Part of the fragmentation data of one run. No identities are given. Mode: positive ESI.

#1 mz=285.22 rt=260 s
**> 60 %** 177.054, 121.065, 149.060
**25–60 %** 243.101
**5–25 %** 181.049, 285.221, 267.210, 240.232, 267.101, 178.058, 211.149, 150.063
**≤ 5 %** 109.102, 119.085, 133.101, 122.068, 227.179, 145.101, 107.086, 81.070, 95.086, 109.065

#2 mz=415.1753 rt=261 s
**> 60 %** 191.070, 295.096
**25–60 %** 327.122, 323.128, 167.070, 263.106, 309.112, 131.049, 291.101, 383.150
**5–25 %** 235.112, 267.100, 107.049, 163.075, 308.104, 295.133, 341.138, 201.091, 175.076, 372.156, 355.153, 351.122

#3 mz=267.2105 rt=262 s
**> 60 %** 267.210
**25–60 %** 211.148, 197.132
**5–25 %** 173.132, 252.187, 225.163, 183.116, 159.117, 119.085, 169.101, 95.086, 198.140, 107.086, 212.154, 105.070, 157.101, 81.070, 185.132, 187.148, 171.116, 145.101, 155.086

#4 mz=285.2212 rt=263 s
**> 60 %** 267.210, 285.221
**25–60 %** 211.148
**5–25 %** 252.186, 227.179, 173.132, 229.158, 213.163, 159.117, 177.054, 197.132, 145.101, 171.117, 225.163, 95.086, 268.213, 187.148, 185.132, 107.086, 121.065, 201.163, 169.101

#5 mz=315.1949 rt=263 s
**> 60 %** 163.075
**5–25 %** 135.080, 177.091, 121.101, 315.193, 203.106
**≤ 5 %** 164.078, 139.112, 107.086, 83.049, 217.121, 64.917, 69.034, 81.070, 95.086, 297.183, 69.070, 189.091, 109.101, 123.117, 241.122, 121.065

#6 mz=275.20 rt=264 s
**> 60 %** 275.200, 147.117, 119.086, 133.101, 105.070
**25–60 %** 91.055, 149.096, 107.049, 93.070, 107.086, 67.055, 81.070, 55.055, 79.055, 159.117, 121.101, 145.101, 131.085, 161.132
**5–25 %** 95.086, 69.070, 109.101

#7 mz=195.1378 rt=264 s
**> 60 %** 81.070, 135.117, 93.070
**25–60 %** 67.055, 95.086, 107.086, 133.101, 79.055, 81.034, 149.132, 91.055
**5–25 %** 195.138, 159.116, 69.070, 121.101, 177.128, 97.065, 83.050, 83.086, 117.070, 121.065, 55.055

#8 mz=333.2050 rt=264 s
**> 60 %** 119.085, 333.203, 149.096, 107.086, 121.101, 165.091
**25–60 %** 161.096, 135.080, 255.174, 171.116, 145.101, 133.101, 93.070, 105.070, 269.189, 131.085, 109.101, 173.132, 81.070, 185.133, 147.080, 179.107

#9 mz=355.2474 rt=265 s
**> 60 %** 177.127, 81.070
**25–60 %** 67.055, 93.070, 109.101, 107.086, 121.101, 95.086, 119.085, 149.132
**5–25 %** 135.117, 69.070, 83.086, 133.101, 55.055, 79.055, 105.070, 125.096, 151.111, 97.101, 55.018, 137.096

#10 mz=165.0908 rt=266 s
**> 60 %** 119.086, 105.070
**5–25 %** 123.080, 165.091, 115.964, 91.054, 95.086, 113.964, 147.080, 109.101
**≤ 5 %** 142.967, 116.972, 120.088, 72.938, 93.070, 117.070, 137.096, 106.073, 81.070, 67.055, 133.975, 79.055

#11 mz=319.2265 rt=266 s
**> 60 %** 165.091, 119.086, 107.086
**25–60 %** 121.101, 105.070, 135.117, 95.086, 145.101, 241.195, 133.101, 93.070, 81.070, 131.085, 123.117, 185.132, 171.117, 177.091, 109.101, 157.101, 149.133, 69.070, 147.117

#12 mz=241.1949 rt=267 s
**> 60 %** 241.195
**25–60 %** 171.117, 185.132, 157.101
**5–25 %** 145.101, 143.085, 199.148, 105.070, 159.117, 131.085, 133.101, 69.070, 97.101, 57.070, 119.085, 81.070, 95.086, 83.086, 208.883, 213.163, 147.116, 188.096

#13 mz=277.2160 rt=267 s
**> 60 %** 121.101, 135.117, 107.086, 95.086, 93.070, 149.132, 69.070
**25–60 %** 109.101, 277.216, 81.070, 83.086, 163.148, 119.086, 133.101, 207.138, 147.117, 67.055, 235.169, 161.132, 221.153, 123.117
**5–25 %** 79.055

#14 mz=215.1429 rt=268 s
**> 60 %** 215.143
**25–60 %** 173.096, 145.101
**5–25 %** 131.085, 159.080, 187.148, 171.117, 197.132, 159.116, 157.101, 57.070, 69.070, 105.070, 143.085, 119.085, 81.070, 169.101, 155.085, 145.064
**≤ 5 %** 59.050, 93.070, 95.086

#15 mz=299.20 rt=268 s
**> 60 %** 119.086, 299.200, 131.085, 281.189, 173.132, 93.070, 159.117, 145.101, 197.132, 257.189
**25–60 %** 133.101, 105.070, 215.143, 107.086, 187.148, 239.179, 157.101, 183.117, 81.070, 171.117, 121.101, 95.086

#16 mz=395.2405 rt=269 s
**> 60 %** 98.097
**25–60 %** 311.117, 335.218, 195.099
**5–25 %** 395.241, 182.154, 235.130, 64.938, 83.011, 221.114, 312.121
**≤ 5 %** 64.934, 365.062, 81.070, 147.044, 317.210, 96.081, 99.100, 57.070, 182.168, 159.116, 351.269

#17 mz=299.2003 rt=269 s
**> 60 %** 119.086, 131.085, 299.200, 173.132, 93.070, 159.117, 145.101, 107.086, 105.070
**25–60 %** 281.190, 133.101, 187.148, 257.189, 197.132, 81.070, 95.086, 157.101, 183.117, 215.143, 171.116, 161.096, 199.148

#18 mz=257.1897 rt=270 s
**> 60 %** 173.132, 105.070, 257.190, 145.101
**25–60 %** 119.086, 159.117, 131.086, 121.101, 157.101, 201.127, 199.148, 133.101
**5–25 %** 69.034, 183.117, 137.096, 69.070, 109.101, 95.086, 107.086, 239.179, 197.132, 81.070

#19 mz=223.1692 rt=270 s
**> 60 %** 223.169, 121.101, 147.117, 81.070, 95.086
**25–60 %** 69.070, 107.086, 137.132, 165.127, 205.159, 71.050, 109.101, 93.070, 177.164
**5–25 %** 105.070, 145.101, 155.974, 187.148, 163.111, 135.117, 83.086, 149.096

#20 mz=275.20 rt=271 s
**> 60 %** 275.200, 159.117, 133.101, 105.070, 71.086, 161.096
**25–60 %** 119.086, 95.086, 147.117, 99.081, 91.055, 67.055, 145.101, 257.190, 93.070, 81.070, 177.127, 131.086, 151.112, 107.049, 79.055, 69.070

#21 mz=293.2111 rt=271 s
**> 60 %** 151.111, 71.086
**25–60 %** 177.127, 119.085, 95.086, 163.111, 93.070, 145.101, 95.049, 99.081, 187.148, 133.101, 81.070, 161.096, 83.086
**5–25 %** 107.086, 67.055, 107.049, 69.070, 91.055, 105.070, 159.117

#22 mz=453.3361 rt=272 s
**> 60 %** 201.164, 95.086, 189.163, 107.086, 119.086, 121.101
**25–60 %** 187.148, 133.101, 159.117, 109.101, 145.101, 81.070, 175.148, 147.117, 173.132, 161.132, 215.179, 135.117, 407.331, 213.163, 93.070, 105.070

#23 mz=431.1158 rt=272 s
**> 60 %** 431.115
**25–60 %** 189.091, 310.119
**5–25 %** 337.107, 377.069, 105.034, 334.120, 389.110, 147.044, 389.062, 163.039, 352.129, 268.073, 295.096, 190.096
**≤ 5 %** 171.080, 201.021, 161.059, 413.106, 292.109, 224.107, 403.084

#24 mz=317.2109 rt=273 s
**> 60 %** 259.169
**25–60 %** 213.164, 299.200, 203.106, 121.101, 149.132, 81.070, 260.172
**5–25 %** 317.210, 189.091, 107.086, 95.086, 199.112, 93.070, 171.117, 149.060, 145.101, 109.101, 159.117, 133.101, 131.085, 187.148

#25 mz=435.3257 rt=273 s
**> 60 %** 119.086, 95.086, 109.101, 107.086, 389.320, 201.164, 435.326, 121.101, 133.101, 173.132, 147.117, 81.070
**25–60 %** 175.148, 161.132, 145.101, 159.116, 199.148, 189.164, 187.148, 135.117, 149.132, 93.070

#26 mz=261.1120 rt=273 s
**> 60 %** 201.091
**5–25 %** 158.073, 173.096, 233.081, 191.070, 202.094
**≤ 5 %** 141.070, 186.068, 128.062, 170.072, 143.085, 145.065, 93.070, 145.101, 131.085, 214.167, 117.070, 107.086, 95.086, 121.101, 159.117, 119.086

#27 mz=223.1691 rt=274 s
**> 60 %** 223.169, 121.101, 147.117, 95.086, 155.975, 81.070, 107.086
**25–60 %** 69.070, 93.070, 205.159, 95.049, 177.956, 165.127, 71.050, 137.132, 109.101, 105.070, 145.101, 163.148, 177.164
**5–25 %** 149.096, 156.983

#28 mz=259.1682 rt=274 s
**> 60 %** 259.167
**25–60 %** 131.086, 93.070
**5–25 %** 117.070, 213.163, 149.132, 107.086, 121.101, 145.101, 157.101, 159.117, 81.070, 95.086, 143.085, 105.070, 69.070, 189.091, 91.055, 171.117, 119.086, 203.106, 133.101

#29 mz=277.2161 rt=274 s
**> 60 %** 93.070
**25–60 %** 107.086, 81.070, 121.101, 95.086, 67.055, 135.117, 79.055, 111.081, 133.101, 69.070, 55.055, 277.216, 109.101, 83.086, 149.132, 55.019
**5–25 %** 91.055, 147.116, 105.070, 119.086, 161.133

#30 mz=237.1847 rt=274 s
**> 60 %** 71.050
**25–60 %** 149.132, 147.117, 89.060
**5–25 %** 127.112, 93.070, 107.086, 213.922, 145.101, 109.101, 121.101, 81.070, 95.086, 105.070, 219.174, 53.003, 151.111, 119.085, 55.935, 183.912, 69.071, 67.055

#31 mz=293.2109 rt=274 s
**> 60 %** 151.112
**25–60 %** 95.049
**5–25 %** 71.086, 163.112, 95.086, 81.070, 177.127, 149.096, 119.086, 93.070, 67.055, 79.055, 109.101, 145.101, 293.211, 107.086, 55.055, 99.081, 81.034, 105.070, 159.117, 133.101

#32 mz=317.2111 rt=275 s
**> 60 %** 259.169
**25–60 %** 299.200, 213.163, 81.070, 317.209, 121.101, 203.107, 149.132
**5–25 %** 189.091, 109.101, 111.081, 107.086, 159.116, 119.085, 93.070, 133.101, 149.060, 145.101, 95.086, 187.148, 173.132, 99.081

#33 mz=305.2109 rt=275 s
**> 60 %** 157.101
**25–60 %** 121.101, 227.179, 171.116, 145.101, 107.086, 131.085, 185.132, 93.070, 199.148, 143.085, 105.070, 133.101, 159.117
**5–25 %** 81.070, 119.086, 147.117, 95.086, 69.070, 109.101, 229.194, 161.096

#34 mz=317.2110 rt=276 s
**> 60 %** 259.169
**25–60 %** 121.101, 81.070, 107.086, 317.210, 213.164, 93.070, 119.085, 95.086, 299.200, 133.101, 203.107, 109.101, 135.117, 159.116, 145.101, 149.132, 260.173
**5–25 %** 111.081, 189.091, 171.117, 105.070

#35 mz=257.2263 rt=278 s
**> 60 %** 257.226, 175.148
**25–60 %** 201.164, 95.086, 187.148, 161.132, 109.101
**5–25 %** 81.070, 147.117, 149.132, 107.086, 105.070, 135.117, 133.101, 119.086, 121.101, 123.117, 93.070, 163.148, 173.132, 145.101, 159.117

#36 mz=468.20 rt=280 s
**> 60 %** 105.034
**25–60 %** 407.173, 224.107, 468.197, 408.176
**5–25 %** 225.110, 106.037, 385.191, 274.084, 264.138, 386.195
**≤ 5 %** 117.070, 91.055, 275.087, 409.179, 162.092, 451.320, 265.142, 133.101, 134.096

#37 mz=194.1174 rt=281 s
**> 60 %** 117.070, 91.055
**5–25 %** 134.096, 152.107
**≤ 5 %** 118.073, 92.058, 177.091, 194.117, 93.070, 121.101, 65.942, 115.055, 119.085

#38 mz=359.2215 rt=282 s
**> 60 %** 95.086, 197.132, 55.055, 253.195, 183.116, 211.112, 171.117, 97.101
**25–60 %** 157.101, 229.123, 211.146, 281.189, 145.101, 107.086, 212.120, 109.102, 69.070, 359.219, 105.070, 131.086, 121.101, 169.101

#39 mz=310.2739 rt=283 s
**> 60 %** 292.263
**25–60 %** 93.070
**5–25 %** 81.070, 60.045, 310.274, 74.061, 274.252, 67.055, 95.086, 124.076, 264.268, 107.086, 94.065, 121.101, 79.055, 109.101, 83.086, 69.070, 262.253, 293.267, 135.116, 56.050

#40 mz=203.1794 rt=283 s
**> 60 %** 203.179, 147.117
**25–60 %** 95.086, 133.101, 105.070, 119.086, 109.101, 107.086, 81.070, 161.132
**5–25 %** 121.101, 93.070, 84.960, 175.148, 69.070, 145.101, 123.117, 159.116, 91.054, 161.096
**≤ 5 %** 67.055, 135.117

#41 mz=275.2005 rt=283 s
**> 60 %** 133.101, 119.086, 275.200, 105.070, 147.117
**25–60 %** 91.054, 95.086, 81.070, 93.070, 145.101, 107.086, 67.055, 69.070, 159.117, 131.085
**5–25 %** 79.055, 121.101, 109.101, 55.055, 83.086, 173.132, 161.132

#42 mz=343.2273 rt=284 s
**> 60 %** 95.086, 199.148, 81.070, 121.101, 283.205, 69.070, 107.086, 109.101, 135.117, 145.101, 240.232, 83.086, 105.070, 119.086, 93.070
**25–60 %** 131.086, 185.132, 133.101, 143.086, 57.070, 157.101, 149.132

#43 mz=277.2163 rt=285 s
**> 60 %** 107.086, 93.070, 121.101, 135.117, 95.086, 81.070
**25–60 %** 69.070, 109.101, 149.132, 277.216, 133.101, 67.055, 79.055, 83.086, 55.055, 119.086, 147.117, 105.070, 71.086
**5–25 %** 91.055, 161.133, 163.147

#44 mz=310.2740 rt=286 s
**> 60 %** 292.263
**25–60 %** 93.070, 81.070
**5–25 %** 310.273, 274.253, 74.061, 67.055, 95.086, 60.045, 124.076, 121.101, 264.269, 109.101, 79.055, 98.097, 293.267, 69.070, 83.086, 107.086, 94.065, 119.085, 55.055

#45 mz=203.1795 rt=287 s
**> 60 %** 203.179, 147.117
**25–60 %** 95.086, 109.101, 119.086, 133.101, 105.070, 107.086, 81.070
**5–25 %** 161.133, 121.101, 93.070, 175.148, 69.070, 123.117, 84.960, 160.120, 145.101, 67.055, 91.055, 135.117, 159.117

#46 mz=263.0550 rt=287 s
**> 60 %** 248.031, 263.055
**5–25 %** 230.021, 123.044, 174.031, 233.008, 220.036, 249.035, 192.042, 190.026
**≤ 5 %** 147.117, 95.086, 205.013, 133.101, 81.070, 119.086, 109.101, 93.070, 69.070, 105.070, 107.086, 67.055

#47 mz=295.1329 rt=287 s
**> 60 %** 267.138
**25–60 %** 105.034
**5–25 %** 295.133, 268.141, 225.091, 147.044
**≤ 5 %** 239.143, 237.091, 97.101, 183.101, 121.101, 252.114, 107.086, 95.086, 67.055, 81.070, 109.101, 251.106, 105.070, 91.055, 85.029, 93.070

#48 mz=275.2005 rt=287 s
**> 60 %** 133.101, 119.086, 105.070, 275.200, 147.117
**25–60 %** 81.070, 91.055, 107.086, 95.086, 93.070, 145.101, 131.085, 79.055, 67.055, 69.070, 159.117, 173.132
**5–25 %** 55.055, 121.101, 149.096, 109.101, 161.132

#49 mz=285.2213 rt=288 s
**> 60 %** 285.221
**25–60 %** 109.101, 267.210, 201.163, 145.101, 185.132, 95.086, 81.070, 227.180, 187.148, 121.101, 159.117, 107.086, 229.159, 137.096, 119.085, 147.117
**5–25 %** 105.070, 131.086, 93.070, 177.127, 173.132

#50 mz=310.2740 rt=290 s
**> 60 %** 292.263
**5–25 %** 124.076, 60.045, 310.274, 74.061, 93.070, 81.070, 67.055, 274.252, 95.086, 107.086, 264.269, 262.253, 293.267, 121.101, 79.055, 94.066, 69.070, 83.086, 135.117, 56.050, 57.071

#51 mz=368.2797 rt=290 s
**> 60 %** 350.269, 322.274
**25–60 %** 182.081, 88.040, 93.070
**5–25 %** 304.263, 152.070, 332.258, 81.070, 67.055, 140.071, 368.279, 118.050, 95.086, 132.066, 320.258, 114.055, 121.101, 107.086, 64.072, 79.055, 72.045

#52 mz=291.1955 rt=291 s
**> 60 %** 57.071, 85.065
**25–60 %** 67.055, 137.096, 81.070, 109.101
**5–25 %** 291.196, 119.086, 207.138, 145.101, 147.080, 93.070, 95.050, 107.086, 95.086, 163.112, 107.049, 79.055, 245.189, 135.080, 55.055, 179.107

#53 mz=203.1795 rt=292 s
**> 60 %** 203.179, 147.117
**25–60 %** 95.086, 109.101, 133.101, 119.086, 107.086, 105.070, 161.132
**5–25 %** 121.101, 81.070, 175.148, 93.070, 69.071, 123.117, 91.055, 67.055
**≤ 5 %** 145.101, 63.961, 84.960, 55.055, 63.958

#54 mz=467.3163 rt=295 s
**> 60 %** 467.317
**25–60 %** 231.138, 421.310, 187.148, 425.304
**5–25 %** 217.159, 449.305, 199.148, 189.127, 175.148, 403.298, 119.086, 189.164, 205.158, 121.101, 95.086, 107.086, 133.101, 161.132, 109.101, 105.070, 203.143

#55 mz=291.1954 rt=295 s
**> 60 %** 135.080, 81.070, 57.034, 107.086, 67.055, 131.085
**25–60 %** 119.085, 109.065, 145.101, 95.086, 85.065, 105.070, 93.070, 291.193, 79.055, 273.184, 161.096, 217.159, 91.055, 57.071, 55.055, 107.049

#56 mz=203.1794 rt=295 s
**> 60 %** 203.179, 147.117
**25–60 %** 95.086, 109.101, 107.086, 133.101, 119.086, 105.070, 81.070
**5–25 %** 161.132, 121.101, 63.909, 93.070, 175.148, 69.070, 123.117, 67.055, 84.960, 91.055, 145.101, 135.117, 157.101

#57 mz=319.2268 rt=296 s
**> 60 %** 165.091, 119.086
**25–60 %** 107.086, 241.195, 105.070, 135.117, 121.101, 133.101, 93.070, 81.070, 95.086, 123.117, 171.116, 145.101, 131.086, 157.101, 149.132, 109.101, 159.117, 69.070
**5–25 %** 185.133, 177.091

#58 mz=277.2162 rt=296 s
**> 60 %** 93.070, 107.086, 121.101, 81.070
**25–60 %** 135.117, 95.086, 79.055, 67.055, 277.217, 149.133, 109.102, 133.101, 55.055, 119.086, 111.081, 105.070
**5–25 %** 83.086, 147.117, 69.071, 91.055, 55.019, 161.132

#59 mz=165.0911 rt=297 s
**> 60 %** 119.086, 105.070
**5–25 %** 123.081, 165.091, 115.964, 95.086, 91.055, 147.080, 109.101
**≤ 5 %** 120.088, 116.972, 117.070, 93.070, 142.967, 106.073, 137.096, 133.975, 67.055, 79.055

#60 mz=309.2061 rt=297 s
**> 60 %** 71.086, 99.081
**25–60 %** 179.107, 151.112, 193.122, 95.086, 95.049, 107.086, 81.070, 245.190, 67.055
**5–25 %** 107.049, 83.086, 175.112, 79.055, 123.081, 93.070, 105.070, 109.101, 133.101, 69.070, 91.055

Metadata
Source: Euphorbiaceae
Acquired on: Q-Exactive Plus
Study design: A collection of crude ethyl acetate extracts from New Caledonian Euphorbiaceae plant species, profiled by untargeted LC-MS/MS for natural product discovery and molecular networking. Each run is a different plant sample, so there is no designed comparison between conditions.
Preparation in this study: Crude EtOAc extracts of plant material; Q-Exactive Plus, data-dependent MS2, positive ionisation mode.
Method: Q-Exactive Plus, ddMS2, positive mode
Extract: ethyl acetate
Material: plant crude extract
Setting: New Caledonia
Project: New Caledonian Euphorbiaceae part1
